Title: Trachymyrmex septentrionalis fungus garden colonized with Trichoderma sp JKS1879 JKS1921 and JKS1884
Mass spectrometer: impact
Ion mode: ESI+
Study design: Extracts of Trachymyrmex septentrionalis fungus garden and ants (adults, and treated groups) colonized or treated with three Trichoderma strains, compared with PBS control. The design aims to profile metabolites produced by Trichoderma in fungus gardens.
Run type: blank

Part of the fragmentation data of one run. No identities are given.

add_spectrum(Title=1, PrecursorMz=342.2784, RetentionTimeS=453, peaks=[(98.985, 38), (108.085, 128), (123.111, 37), (125.002, 122), (150.063, 49), (151.119, 35), (178.159, 58), (184.074, 999), (186.072, 39), (206.157, 68), (206.193, 799), (207.195, 250), (237.205, 44), (240.235, 50), (259.183, 38), (284.290, 44), (340.354, 44), (340.392, 297)])

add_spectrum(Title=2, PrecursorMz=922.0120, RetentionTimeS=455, peaks=[(109.087, 44), (109.105, 79), (184.070, 47), (208.129, 51), (337.273, 918), (338.280, 55), (483.140, 51), (666.474, 57), (788.533, 64), (922.010, 999)])

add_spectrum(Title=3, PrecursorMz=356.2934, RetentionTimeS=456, peaks=[(108.087, 42), (117.072, 54), (124.995, 39), (131.054, 34), (131.092, 122), (135.092, 51), (136.093, 45), (184.042, 41), (184.075, 999), (185.079, 103), (206.133, 34), (206.191, 714), (207.195, 68), (234.217, 104), (285.242, 36), (313.294, 54), (331.299, 85), (354.407, 227)])

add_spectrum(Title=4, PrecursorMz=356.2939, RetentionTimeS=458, peaks=[(97.055, 39), (97.105, 75), (103.064, 45), (108.087, 85), (125.006, 54), (131.091, 69), (145.110, 43), (184.075, 999), (185.076, 96), (186.077, 38), (206.192, 464), (207.196, 72), (234.219, 101), (235.222, 65), (295.286, 65), (314.291, 48), (354.368, 45), (354.409, 182)])

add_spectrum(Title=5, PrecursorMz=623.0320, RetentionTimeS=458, peaks=[(289.943, 60), (331.953, 126), (333.950, 47), (351.958, 78), (353.954, 42), (373.965, 46), (393.969, 239), (413.974, 146), (415.972, 139), (455.987, 186), (457.980, 86), (475.992, 223), (477.990, 360), (478.987, 47), (540.006, 999), (541.009, 126), (558.017, 293), (623.031, 802)])

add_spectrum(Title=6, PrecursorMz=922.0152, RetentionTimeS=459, peaks=[(125.127, 45), (146.988, 91), (185.114, 67), (206.068, 49), (238.032, 49), (259.160, 48), (300.284, 88), (337.271, 687), (338.274, 62), (339.293, 49), (393.147, 54), (441.247, 46), (489.313, 65), (623.498, 57), (666.594, 55), (747.484, 74), (806.576, 109), (922.008, 999)])

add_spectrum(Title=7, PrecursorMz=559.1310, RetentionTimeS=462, peaks=[(223.063, 118), (224.064, 41), (225.048, 92), (226.048, 59), (227.039, 95), (285.011, 44), (286.011, 47), (287.007, 55), (288.011, 25), (299.061, 83), (300.062, 53), (301.058, 136), (302.061, 34), (355.067, 37), (356.066, 26), (357.066, 87), (358.062, 30), (559.129, 999)])

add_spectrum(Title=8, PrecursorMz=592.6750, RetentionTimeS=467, peaks=[(123.044, 8), (187.117, 11), (261.187, 14), (284.314, 12), (284.334, 18), (285.336, 18), (315.136, 10), (325.342, 9), (340.393, 18), (433.289, 11), (474.246, 10), (590.649, 27), (592.673, 999)])

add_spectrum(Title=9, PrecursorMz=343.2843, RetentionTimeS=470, peaks=[(98.992, 33), (125.003, 38), (126.007, 34), (180.185, 32), (184.037, 57), (184.075, 999), (185.079, 45), (206.191, 480), (207.190, 40), (208.208, 315), (209.209, 71), (221.138, 32), (246.014, 47), (273.164, 48), (284.297, 40), (323.123, 65), (324.124, 32), (341.390, 68)])

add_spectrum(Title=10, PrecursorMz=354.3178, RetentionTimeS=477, peaks=[(125.003, 135), (184.075, 999), (185.077, 67), (186.080, 22), (206.192, 89), (208.207, 599), (209.210, 75), (312.323, 28)])

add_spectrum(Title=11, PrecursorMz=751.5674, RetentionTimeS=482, peaks=[(127.150, 31), (145.999, 48), (146.985, 62), (164.011, 130), (184.076, 999), (185.081, 57), (191.184, 55), (250.222, 33), (333.318, 32), (568.501, 193), (569.512, 71), (587.542, 45), (606.527, 38), (692.482, 62), (692.513, 93), (693.498, 82), (707.493, 68), (709.519, 30)])

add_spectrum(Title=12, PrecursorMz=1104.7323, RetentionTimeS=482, peaks=[(150.108, 67), (184.077, 167), (282.273, 72), (359.073, 61), (538.473, 69), (664.618, 96), (680.651, 461), (681.663, 209), (682.472, 65), (682.560, 71), (682.634, 999), (683.637, 440), (684.651, 177), (685.673, 64), (725.557, 189), (726.562, 62), (765.590, 66), (806.568, 69)])

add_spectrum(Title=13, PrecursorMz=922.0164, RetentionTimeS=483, peaks=[(109.107, 100), (146.984, 79), (155.112, 63), (184.077, 166), (306.980, 73), (325.011, 112), (337.271, 589), (345.223, 67), (366.262, 73), (459.961, 69), (517.298, 66), (544.282, 67), (603.562, 64), (725.573, 85), (781.570, 69), (804.518, 73), (806.549, 164), (922.016, 999)])

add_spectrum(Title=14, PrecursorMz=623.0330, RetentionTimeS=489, peaks=[(287.946, 51), (289.941, 45), (331.954, 93), (351.958, 73), (393.971, 181), (395.965, 45), (413.976, 131), (415.973, 132), (455.986, 221), (457.982, 72), (475.993, 202), (477.990, 370), (540.006, 999), (541.008, 108), (558.017, 346), (559.015, 43), (620.707, 100), (623.033, 955)])

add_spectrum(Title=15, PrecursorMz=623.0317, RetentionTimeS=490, peaks=[(289.944, 60), (331.955, 101), (333.949, 48), (351.960, 98), (353.954, 52), (393.967, 191), (413.976, 153), (415.973, 113), (455.987, 207), (457.983, 56), (475.991, 244), (477.989, 435), (540.005, 981), (541.006, 111), (558.016, 316), (559.020, 53), (620.704, 96), (623.032, 999)])

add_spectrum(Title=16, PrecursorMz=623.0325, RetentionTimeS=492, peaks=[(287.946, 52), (289.943, 85), (331.953, 118), (351.957, 83), (393.968, 186), (395.965, 44), (413.977, 129), (415.971, 147), (455.987, 208), (457.985, 57), (475.991, 228), (477.987, 335), (540.005, 999), (541.007, 119), (558.016, 286), (559.015, 50), (620.703, 112), (623.032, 997)])

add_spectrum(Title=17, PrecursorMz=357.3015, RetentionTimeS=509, peaks=[(104.111, 41), (133.108, 58), (166.027, 42), (184.075, 999), (184.881, 40), (186.085, 42), (206.192, 272), (207.197, 64), (208.207, 465), (213.145, 39), (236.234, 119), (262.251, 49), (289.149, 43), (340.364, 85), (355.280, 64), (355.401, 59)])

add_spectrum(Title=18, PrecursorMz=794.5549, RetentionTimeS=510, peaks=[(109.105, 134), (142.030, 69), (155.109, 59), (173.120, 141), (184.075, 999), (185.089, 55), (197.044, 62), (267.263, 51), (283.191, 53), (299.074, 62), (334.140, 56), (352.148, 100), (423.344, 65), (466.400, 72), (495.403, 703), (496.407, 138), (605.550, 87), (618.412, 150)])

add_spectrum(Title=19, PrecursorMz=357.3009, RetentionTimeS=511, peaks=[(97.109, 80), (102.097, 49), (143.012, 52), (145.107, 50), (163.150, 52), (184.076, 999), (184.892, 56), (185.077, 140), (192.181, 69), (205.197, 60), (206.191, 215), (208.204, 441), (209.212, 133), (234.223, 60), (240.088, 52), (269.102, 64), (312.359, 55), (340.860, 61)])

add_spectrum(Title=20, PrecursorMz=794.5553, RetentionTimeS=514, peaks=[(142.029, 84), (173.117, 120), (184.074, 999), (185.076, 88), (230.145, 82), (266.142, 134), (267.270, 96), (339.245, 80), (341.298, 148), (352.146, 95), (395.313, 273), (423.347, 84), (451.383, 102), (495.397, 683), (496.408, 188), (536.424, 90), (606.539, 103), (618.404, 143)])

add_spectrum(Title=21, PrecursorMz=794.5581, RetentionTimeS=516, peaks=[(109.107, 104), (119.088, 104), (155.111, 166), (173.120, 242), (180.140, 118), (184.074, 999), (185.080, 508), (227.131, 207), (267.264, 248), (278.118, 140), (310.305, 150), (341.305, 183), (352.135, 102), (423.349, 154), (495.405, 867), (496.409, 287), (511.402, 203), (618.422, 133)])

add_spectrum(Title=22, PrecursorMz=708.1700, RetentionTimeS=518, peaks=[(184.075, 181), (223.064, 73), (224.063, 48), (225.045, 45), (285.008, 43), (287.007, 39), (299.062, 61), (300.061, 64), (301.060, 79), (355.069, 64), (356.071, 92), (357.066, 114), (358.071, 74), (359.025, 40), (360.027, 56), (361.027, 65), (362.026, 42), (708.170, 999)])

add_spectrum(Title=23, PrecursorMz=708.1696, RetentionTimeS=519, peaks=[(167.056, 73), (184.074, 963), (185.077, 89), (223.061, 169), (224.066, 58), (225.056, 67), (227.039, 88), (287.009, 73), (299.065, 118), (300.057, 86), (301.061, 141), (355.070, 138), (356.069, 156), (357.071, 162), (358.065, 85), (360.026, 101), (361.028, 112), (708.167, 999)])

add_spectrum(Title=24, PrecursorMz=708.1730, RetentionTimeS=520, peaks=[(124.095, 20), (184.074, 999), (185.078, 170), (186.078, 39), (223.069, 49), (224.066, 24), (225.048, 40), (300.065, 42), (301.062, 41), (355.069, 41), (356.068, 26), (357.061, 34), (358.069, 34), (359.030, 23), (360.035, 27), (361.026, 29), (362.034, 25), (708.166, 189)])

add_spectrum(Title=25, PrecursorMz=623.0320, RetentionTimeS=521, peaks=[(289.945, 66), (329.958, 49), (331.953, 135), (351.959, 90), (353.951, 54), (393.969, 206), (413.976, 162), (415.972, 128), (455.986, 197), (457.983, 64), (475.992, 209), (477.989, 393), (478.993, 50), (540.005, 999), (541.007, 94), (558.018, 311), (620.707, 177), (623.033, 928)])

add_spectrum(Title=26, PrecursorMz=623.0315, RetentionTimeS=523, peaks=[(287.947, 48), (289.942, 69), (331.952, 99), (351.958, 85), (353.957, 62), (393.970, 191), (413.975, 127), (415.969, 137), (455.985, 194), (457.981, 62), (475.992, 241), (477.989, 371), (478.980, 48), (540.005, 999), (541.010, 127), (558.016, 307), (620.706, 237), (623.033, 967)])

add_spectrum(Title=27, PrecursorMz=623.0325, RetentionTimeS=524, peaks=[(289.942, 84), (290.928, 50), (291.937, 46), (331.952, 132), (351.960, 99), (393.969, 221), (413.976, 142), (415.973, 167), (455.987, 171), (457.984, 59), (475.992, 207), (477.988, 376), (540.006, 999), (541.010, 100), (558.017, 295), (559.022, 47), (620.704, 230), (623.031, 885)])

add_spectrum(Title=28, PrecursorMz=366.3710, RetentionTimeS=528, peaks=[(103.102, 82), (121.087, 75), (125.003, 65), (184.076, 999), (185.078, 103), (206.171, 57), (206.195, 70), (208.208, 597), (284.293, 351), (285.296, 208), (323.340, 51), (345.314, 57)])

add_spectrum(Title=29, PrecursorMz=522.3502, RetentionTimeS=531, peaks=[(111.125, 177), (184.076, 159), (190.901, 183), (191.109, 150), (191.897, 150), (267.269, 161), (268.301, 999), (269.310, 230), (270.318, 239), (271.319, 203), (289.250, 148), (296.328, 513), (298.359, 166), (324.352, 155), (506.548, 256), (507.569, 190), (520.510, 168), (520.578, 594)])

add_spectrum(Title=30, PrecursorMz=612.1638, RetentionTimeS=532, peaks=[(167.059, 55), (207.034, 55), (223.064, 757), (224.062, 155), (225.042, 723), (226.045, 136), (227.039, 70), (281.049, 181), (285.009, 231), (299.062, 999), (300.062, 412), (301.060, 148), (303.019, 116), (355.071, 482), (356.071, 228), (357.066, 142), (608.664, 57), (609.672, 116)])

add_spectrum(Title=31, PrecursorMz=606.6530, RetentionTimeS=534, peaks=[(109.109, 43), (148.128, 24), (172.175, 26), (224.992, 29), (253.878, 27), (267.123, 24), (268.270, 28), (281.245, 28), (284.333, 50), (296.353, 24), (299.316, 24), (313.284, 25), (352.392, 34), (353.393, 28), (354.374, 72), (470.180, 24), (521.448, 27), (606.655, 999)])

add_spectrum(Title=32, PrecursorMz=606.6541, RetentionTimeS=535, peaks=[(109.090, 33), (123.118, 37), (197.076, 36), (267.275, 64), (268.300, 31), (270.316, 39), (296.333, 87), (299.305, 40), (323.329, 94), (324.294, 29), (328.358, 38), (340.394, 59), (352.395, 50), (557.523, 42), (600.016, 29), (604.639, 42), (604.670, 47), (606.654, 999)])

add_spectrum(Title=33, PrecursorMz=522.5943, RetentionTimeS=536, peaks=[(98.109, 47), (106.081, 47), (161.138, 34), (184.074, 51), (212.243, 42), (239.050, 37), (265.099, 39), (268.300, 374), (270.320, 37), (284.333, 75), (295.157, 38), (296.286, 40), (296.330, 263), (300.319, 38), (506.566, 86), (507.571, 47), (520.570, 60), (522.594, 999)])

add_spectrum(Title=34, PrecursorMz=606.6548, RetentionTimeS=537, peaks=[(95.093, 44), (152.148, 29), (157.106, 31), (270.313, 35), (282.317, 39), (285.329, 28), (296.330, 171), (297.339, 28), (299.311, 49), (299.871, 33), (323.328, 59), (328.364, 32), (336.356, 26), (352.394, 82), (356.377, 35), (590.644, 38), (604.660, 26), (606.654, 999)])

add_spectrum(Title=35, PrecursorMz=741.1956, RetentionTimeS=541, peaks=[(149.048, 97), (167.058, 437), (168.058, 62), (225.043, 221), (239.095, 344), (240.097, 75), (281.051, 127), (285.010, 77), (299.062, 999), (300.061, 231), (301.060, 136), (344.975, 152), (355.069, 134), (359.028, 491), (360.027, 163), (361.026, 85), (415.036, 174), (416.036, 74)])

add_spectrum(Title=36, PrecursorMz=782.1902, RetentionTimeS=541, peaks=[(184.075, 379), (223.064, 85), (225.049, 53), (287.011, 58), (299.062, 125), (300.061, 72), (301.061, 91), (355.067, 115), (356.069, 145), (357.067, 200), (358.069, 87), (359.027, 72), (360.030, 62), (361.025, 121), (362.026, 53), (373.093, 50), (431.087, 62), (782.190, 999)])

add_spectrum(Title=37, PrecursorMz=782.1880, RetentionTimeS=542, peaks=[(109.108, 22), (167.060, 31), (184.075, 999), (223.066, 50), (225.064, 27), (287.004, 26), (299.062, 94), (300.067, 42), (301.059, 47), (355.067, 46), (356.066, 50), (357.064, 72), (358.066, 58), (359.027, 43), (361.027, 60), (373.089, 23), (431.081, 22), (782.188, 261)])

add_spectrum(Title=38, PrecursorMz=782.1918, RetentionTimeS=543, peaks=[(125.003, 27), (146.990, 30), (184.075, 999), (185.079, 54), (223.062, 26), (285.011, 31), (299.063, 27), (301.058, 29), (355.069, 56), (356.076, 33), (357.071, 37), (358.064, 36), (359.029, 27), (359.061, 29), (375.087, 26), (431.078, 31), (467.373, 27), (782.185, 264)])

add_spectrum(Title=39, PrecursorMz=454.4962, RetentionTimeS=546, peaks=[(101.029, 49), (136.052, 44), (141.043, 34), (170.188, 40), (171.024, 37), (187.040, 105), (205.045, 43), (282.319, 72), (296.343, 40), (300.324, 999), (301.328, 176), (302.325, 43), (336.817, 41), (338.383, 91), (340.395, 38), (366.408, 36), (400.414, 37), (452.516, 376)])

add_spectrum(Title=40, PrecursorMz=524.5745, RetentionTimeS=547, peaks=[(141.085, 45), (212.240, 101), (225.059, 61), (226.042, 57), (239.237, 65), (268.299, 409), (270.314, 107), (272.299, 133), (283.319, 51), (284.330, 48), (296.332, 361), (297.336, 128), (300.073, 46), (300.334, 75), (328.357, 79), (506.559, 75), (522.596, 999), (524.574, 599)])

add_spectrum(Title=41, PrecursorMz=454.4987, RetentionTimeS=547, peaks=[(173.009, 48), (187.036, 113), (216.904, 40), (226.263, 53), (257.041, 32), (271.143, 37), (282.318, 98), (296.320, 32), (299.802, 32), (300.326, 999), (301.326, 184), (302.337, 34), (328.354, 54), (338.376, 50), (339.378, 47), (424.453, 39), (451.519, 57), (452.520, 387)])

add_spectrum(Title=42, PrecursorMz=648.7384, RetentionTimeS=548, peaks=[(95.090, 37), (107.090, 57), (215.179, 36), (219.022, 30), (254.280, 32), (296.337, 34), (313.296, 37), (335.222, 43), (340.350, 30), (340.384, 48), (341.408, 30), (480.316, 32), (481.354, 31), (590.663, 41), (645.657, 31), (646.479, 38), (646.721, 81), (648.733, 999)])

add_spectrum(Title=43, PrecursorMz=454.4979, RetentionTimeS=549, peaks=[(162.078, 29), (169.133, 30), (187.042, 134), (188.045, 40), (200.234, 31), (220.107, 36), (224.129, 29), (251.815, 31), (280.302, 34), (282.317, 108), (300.325, 999), (301.332, 148), (328.361, 42), (338.382, 64), (340.388, 66), (367.419, 40), (382.413, 35), (452.518, 395)])

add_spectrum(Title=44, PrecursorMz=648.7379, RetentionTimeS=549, peaks=[(113.061, 37), (123.043, 35), (136.108, 33), (155.146, 39), (169.052, 41), (211.098, 34), (266.283, 35), (329.351, 30), (333.280, 38), (396.436, 39), (467.351, 34), (519.367, 48), (531.252, 39), (592.687, 39), (637.016, 33), (646.176, 32), (646.717, 102), (648.735, 999)])

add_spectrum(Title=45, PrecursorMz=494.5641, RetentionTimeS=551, peaks=[(109.112, 61), (173.083, 52), (187.037, 118), (219.048, 65), (256.302, 82), (282.315, 86), (296.323, 71), (298.304, 55), (300.328, 235), (317.205, 51), (318.793, 100), (326.308, 54), (331.836, 57), (338.334, 55), (353.811, 50), (381.809, 51), (492.570, 83), (494.564, 999)])

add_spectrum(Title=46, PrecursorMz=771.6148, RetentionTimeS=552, peaks=[(175.116, 37), (184.075, 999), (185.076, 69), (195.005, 37), (195.106, 65), (198.086, 35), (268.283, 41), (299.060, 35), (341.307, 45), (355.062, 37), (489.352, 60), (490.357, 52), (493.384, 41), (627.544, 78), (628.546, 44), (629.539, 60), (769.556, 49), (771.608, 300)])

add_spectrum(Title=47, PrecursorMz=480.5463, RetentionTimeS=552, peaks=[(109.109, 58), (128.083, 47), (153.133, 66), (226.211, 35), (244.260, 34), (254.249, 42), (310.367, 44), (311.222, 54), (328.354, 347), (329.362, 109), (356.389, 113), (357.396, 49), (425.826, 42), (461.272, 38), (480.548, 999)])

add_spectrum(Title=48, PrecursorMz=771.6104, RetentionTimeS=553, peaks=[(95.091, 141), (125.004, 51), (184.075, 999), (185.079, 51), (195.006, 85), (195.092, 63), (299.061, 66), (330.280, 68), (341.302, 103), (467.355, 57), (489.352, 110), (490.354, 61), (493.376, 55), (515.375, 102), (627.536, 144), (628.527, 79), (629.538, 80), (771.613, 576)])

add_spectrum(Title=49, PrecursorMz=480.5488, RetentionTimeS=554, peaks=[(107.019, 43), (122.036, 41), (161.126, 43), (184.903, 47), (226.218, 80), (237.136, 49), (256.307, 56), (310.356, 101), (312.362, 83), (328.358, 283), (356.384, 95), (357.395, 55), (381.241, 41), (478.532, 69), (480.546, 999)])

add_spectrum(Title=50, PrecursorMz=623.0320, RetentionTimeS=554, peaks=[(269.936, 61), (289.943, 75), (300.326, 58), (331.954, 145), (351.958, 74), (353.951, 50), (393.970, 244), (413.975, 144), (415.971, 172), (455.989, 174), (457.980, 80), (475.993, 267), (477.987, 369), (540.005, 999), (541.009, 129), (558.018, 348), (620.706, 355), (623.032, 965)])

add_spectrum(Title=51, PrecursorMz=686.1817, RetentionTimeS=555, peaks=[(223.065, 979), (224.064, 260), (225.043, 500), (226.043, 136), (227.036, 72), (281.051, 150), (285.011, 181), (297.081, 100), (299.063, 999), (300.060, 154), (301.056, 119), (355.070, 805), (356.069, 300), (357.067, 157), (359.027, 223), (360.029, 81), (371.101, 165), (429.086, 75)])

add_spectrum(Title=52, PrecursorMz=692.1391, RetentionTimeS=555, peaks=[(204.115, 43), (208.216, 62), (209.083, 46), (223.070, 67), (225.055, 75), (243.217, 43), (299.061, 83), (300.072, 44), (301.060, 110), (302.056, 111), (344.026, 44), (355.055, 48), (356.069, 69), (357.069, 138), (358.074, 48), (362.025, 45), (431.092, 81), (692.140, 999)])

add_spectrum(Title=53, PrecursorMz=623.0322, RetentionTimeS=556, peaks=[(125.995, 50), (289.941, 64), (290.927, 55), (331.952, 109), (351.956, 93), (353.952, 61), (373.965, 59), (393.970, 278), (413.976, 159), (415.971, 146), (455.987, 196), (475.994, 224), (477.989, 417), (540.006, 994), (541.008, 109), (558.015, 341), (620.704, 370), (623.031, 999)])

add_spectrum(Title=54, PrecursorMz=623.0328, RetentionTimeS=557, peaks=[(269.934, 60), (289.942, 76), (329.953, 55), (331.954, 155), (351.957, 68), (373.966, 53), (393.966, 205), (413.974, 129), (415.970, 118), (455.985, 159), (457.979, 53), (475.994, 212), (477.989, 394), (540.005, 901), (541.008, 140), (558.017, 311), (620.705, 382), (623.030, 999)])

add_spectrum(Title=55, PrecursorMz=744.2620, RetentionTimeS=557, peaks=[(109.098, 71), (184.075, 999), (185.079, 174), (195.001, 69), (229.151, 71), (247.245, 94), (263.242, 109), (265.256, 91), (299.060, 61), (306.280, 68), (339.287, 116), (489.360, 101), (601.539, 128), (602.514, 91), (603.479, 71), (603.532, 491), (604.538, 213), (605.542, 163)])

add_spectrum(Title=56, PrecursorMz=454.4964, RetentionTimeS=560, peaks=[(282.313, 81), (283.323, 24), (300.325, 999), (301.329, 227), (302.331, 25), (338.375, 29), (452.518, 190)])

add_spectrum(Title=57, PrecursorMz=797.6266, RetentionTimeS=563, peaks=[(109.107, 53), (168.055, 57), (171.120, 55), (184.077, 85), (195.100, 117), (196.106, 46), (229.157, 44), (277.094, 46), (355.065, 67), (429.074, 44), (466.255, 50), (493.384, 75), (494.403, 120), (510.409, 52), (515.364, 249), (516.372, 133), (604.546, 43), (797.633, 999)])

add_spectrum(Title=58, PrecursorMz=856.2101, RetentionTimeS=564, peaks=[(223.065, 87), (225.059, 63), (285.011, 72), (299.061, 152), (300.063, 90), (301.059, 115), (355.071, 253), (356.070, 233), (357.068, 298), (358.069, 109), (359.028, 121), (360.031, 78), (361.026, 118), (371.100, 80), (372.099, 64), (373.096, 87), (431.087, 74), (856.210, 999)])

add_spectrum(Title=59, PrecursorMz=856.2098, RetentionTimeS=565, peaks=[(167.058, 132), (223.066, 132), (224.069, 103), (225.042, 131), (285.011, 200), (299.061, 244), (300.063, 121), (301.059, 198), (355.071, 312), (356.070, 360), (357.068, 399), (358.069, 142), (359.020, 106), (359.065, 123), (361.024, 179), (371.103, 98), (373.094, 182), (856.209, 999)])

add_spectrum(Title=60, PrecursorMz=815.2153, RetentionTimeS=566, peaks=[(149.046, 122), (167.060, 733), (225.043, 325), (239.097, 981), (285.011, 507), (299.060, 782), (300.064, 174), (301.059, 198), (303.016, 143), (304.021, 148), (344.978, 138), (355.068, 999), (356.075, 329), (359.028, 577), (360.025, 133), (361.025, 128), (373.084, 173), (415.045, 233)])

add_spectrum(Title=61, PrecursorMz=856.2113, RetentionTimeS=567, peaks=[(169.061, 94), (223.069, 105), (227.046, 96), (283.018, 143), (285.010, 96), (299.056, 136), (300.062, 93), (301.057, 250), (302.057, 89), (305.982, 96), (355.069, 283), (356.068, 257), (357.065, 378), (360.028, 110), (361.027, 116), (371.102, 96), (432.084, 129), (856.209, 999)])

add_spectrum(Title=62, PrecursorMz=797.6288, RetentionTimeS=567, peaks=[(109.110, 98), (121.105, 63), (161.143, 69), (195.104, 159), (219.194, 58), (243.210, 70), (275.923, 67), (294.309, 68), (467.358, 92), (493.382, 104), (515.370, 326), (516.374, 98), (561.399, 57), (604.542, 82), (626.522, 66), (794.594, 72), (795.407, 70), (797.623, 999)])

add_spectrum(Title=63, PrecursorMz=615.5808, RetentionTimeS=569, peaks=[(137.136, 66), (173.087, 73), (354.369, 51), (615.577, 999)])

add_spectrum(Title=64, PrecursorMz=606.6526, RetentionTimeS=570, peaks=[(123.113, 40), (163.117, 57), (267.267, 64), (268.273, 37), (282.283, 54), (282.319, 63), (283.140, 36), (296.327, 63), (298.346, 80), (324.342, 37), (326.384, 37), (328.352, 52), (352.356, 57), (352.394, 167), (356.384, 37), (590.650, 82), (604.664, 55), (606.654, 999)])

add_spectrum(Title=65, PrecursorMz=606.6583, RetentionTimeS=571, peaks=[(244.272, 36), (268.272, 43), (282.310, 48), (296.340, 62), (297.319, 36), (310.353, 56), (323.329, 97), (324.300, 37), (324.329, 44), (328.359, 35), (336.369, 36), (352.399, 53), (354.375, 51), (356.394, 57), (561.022, 39), (604.629, 36), (604.678, 66), (606.658, 999)])

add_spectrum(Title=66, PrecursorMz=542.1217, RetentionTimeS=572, peaks=[(167.059, 46), (169.056, 11), (226.067, 11), (227.040, 16), (240.089, 11), (299.061, 34), (300.061, 23), (300.326, 23), (301.057, 68), (301.331, 14), (302.059, 26), (303.057, 39), (311.290, 22), (418.022, 11), (538.604, 21), (538.635, 21), (539.617, 44), (542.121, 999)])

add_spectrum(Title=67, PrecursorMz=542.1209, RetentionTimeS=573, peaks=[(149.048, 34), (167.056, 90), (168.055, 25), (225.049, 23), (240.102, 35), (284.292, 52), (285.032, 25), (299.059, 42), (300.066, 84), (300.321, 79), (301.058, 144), (301.328, 51), (302.057, 58), (303.061, 47), (538.621, 61), (539.569, 32), (539.617, 163), (542.120, 999)])

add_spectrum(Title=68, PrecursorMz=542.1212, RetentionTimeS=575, peaks=[(149.047, 63), (169.053, 65), (241.108, 51), (283.290, 53), (284.304, 91), (285.043, 54), (285.342, 65), (300.064, 91), (300.298, 113), (300.328, 144), (301.063, 71), (301.337, 59), (312.295, 52), (346.979, 49), (369.395, 49), (538.630, 217), (539.623, 417), (542.117, 999)])

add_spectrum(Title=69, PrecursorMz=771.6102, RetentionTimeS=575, peaks=[(109.105, 62), (120.966, 69), (164.012, 76), (173.117, 106), (184.076, 568), (195.099, 229), (205.127, 105), (342.312, 74), (467.382, 71), (489.354, 196), (493.380, 141), (494.390, 64), (515.370, 261), (516.371, 121), (577.521, 195), (600.504, 78), (629.545, 82), (771.610, 999)])

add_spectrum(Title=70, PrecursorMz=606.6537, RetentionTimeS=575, peaks=[(263.205, 40), (267.272, 51), (268.275, 39), (282.279, 49), (284.327, 45), (296.336, 45), (298.310, 50), (310.310, 55), (323.322, 66), (329.355, 49), (338.366, 40), (352.402, 46), (354.374, 93), (393.190, 45), (603.452, 49), (604.657, 66), (604.703, 42), (606.657, 999)])

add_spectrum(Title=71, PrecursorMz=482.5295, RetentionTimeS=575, peaks=[(219.107, 72), (224.121, 83), (225.040, 74), (256.297, 98), (309.282, 70), (310.318, 102), (310.347, 151), (311.339, 57), (312.364, 73), (313.281, 56), (328.358, 799), (329.362, 162), (331.122, 84), (331.186, 61), (356.385, 458), (357.377, 102), (368.948, 65), (480.550, 999)])

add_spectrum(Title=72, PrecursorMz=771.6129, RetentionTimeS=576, peaks=[(98.114, 41), (137.135, 56), (151.150, 52), (167.983, 52), (184.074, 440), (195.004, 66), (195.098, 128), (213.147, 42), (341.303, 49), (467.369, 78), (489.357, 141), (493.387, 112), (515.369, 141), (516.387, 40), (577.518, 47), (599.495, 46), (627.546, 43), (771.615, 999)])

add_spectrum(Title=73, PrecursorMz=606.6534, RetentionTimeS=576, peaks=[(195.101, 61), (203.179, 49), (208.201, 51), (225.162, 53), (239.095, 75), (240.235, 48), (267.266, 110), (298.347, 48), (300.312, 61), (310.312, 89), (324.337, 79), (341.396, 54), (352.392, 157), (354.380, 87), (535.050, 55), (604.591, 72), (604.673, 152), (606.654, 999)])

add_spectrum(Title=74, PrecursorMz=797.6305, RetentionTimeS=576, peaks=[(158.968, 47), (171.073, 47), (184.073, 92), (195.102, 226), (203.098, 49), (261.108, 48), (265.248, 75), (467.367, 48), (493.390, 122), (494.390, 91), (515.375, 598), (516.378, 143), (603.529, 140), (604.528, 171), (625.513, 86), (626.512, 70), (637.429, 51), (797.628, 999)])
